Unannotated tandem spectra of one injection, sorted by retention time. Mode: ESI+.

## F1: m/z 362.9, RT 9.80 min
227.0 100
159.0 18
102.8 10
228.0 9
361.3 8
363.2 8
229.0 8
127.4 8
202.3 7
361.2 7
191.0 7
111.9 7
231.5 7
136.1 6
155.0 6
235.1 6
289.6 6
135.9 6
360.3 6
320.1 6
271.2 6
363.2 6
207.4 5
296.1 5
80.6 5
309.5 5
361.1 4
116.9 4

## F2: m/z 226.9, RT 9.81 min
159.0 100
210.1 24
121.1 23
127.0 23
91.0 22
227.1 22
225.1 21
227.1 20
209.1 20
182.9 19
82.5 17
144.0 16
185.0 14
129.7 12

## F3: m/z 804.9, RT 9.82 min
227.0 100
362.9 66
498.9 39
592.9 27
502.9 25
682.9 25
783.5 25
634.9 25
566.9 24
802.5 24
804.8 24
484.1 22
771.3 22
122.9 22
159.0 21
498.4 21
732.8 21
804.8 20
628.8 20
430.9 19
804.7 19
324.2 19
499.7 19
788.1 19
802.7 19
779.8 18
334.8 16
435.3 16

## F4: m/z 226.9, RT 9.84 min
159.0 100
227.0 22
93.0 21
185.0 20
79.3 19
161.0 18
91.0 18
126.0 18
227.1 17
168.8 16
227.2 16
187.0 15
144.0 15
225.1 13
177.0 11
160.9 7
159.1 6
159.5 3

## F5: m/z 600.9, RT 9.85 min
227.0 100
430.9 97
566.9 49
252.9 34
108.8 33
365.1 30
106.5 27
159.0 27
597.6 27
229.0 25
362.9 25
406.9 25
533.2 25
479.9 23
263.1 23
276.9 23
467.3 22
181.4 21
463.2 20
375.3 16
499.9 16
600.5 16
315.0 15
465.1 15
431.9 15
469.0 15
554.4 15
184.8 13

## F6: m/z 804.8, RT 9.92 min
227.0 100
804.8 35
362.9 32
634.9 27
294.9 27
566.9 24
781.5 20
430.9 19
498.9 17
699.3 16
736.9 16
770.9 16
802.6 16
804.9 16
804.6 16
789.7 14
568.9 13
127.2 13
566.9 12
772.8 12
326.0 11
442.9 11
735.9 11
782.4 11
786.8 11
146.0 10
190.0 10
209.5 10

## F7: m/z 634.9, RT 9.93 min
227.0 100
498.9 78
430.9 44
566.9 26
362.9 24
159.0 20
499.9 17
634.9 17
363.9 15
567.9 14
120.6 9
568.9 9
632.1 9
125.2 9
273.1 9
450.4 9
93.8 8
296.1 8
474.4 8
228.0 8
237.3 8
434.4 7
569.3 7
502.9 7
225.4 7
364.9 7
430.5 7
97.8 7

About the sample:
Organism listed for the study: Homo sapiens
MS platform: maXis
Study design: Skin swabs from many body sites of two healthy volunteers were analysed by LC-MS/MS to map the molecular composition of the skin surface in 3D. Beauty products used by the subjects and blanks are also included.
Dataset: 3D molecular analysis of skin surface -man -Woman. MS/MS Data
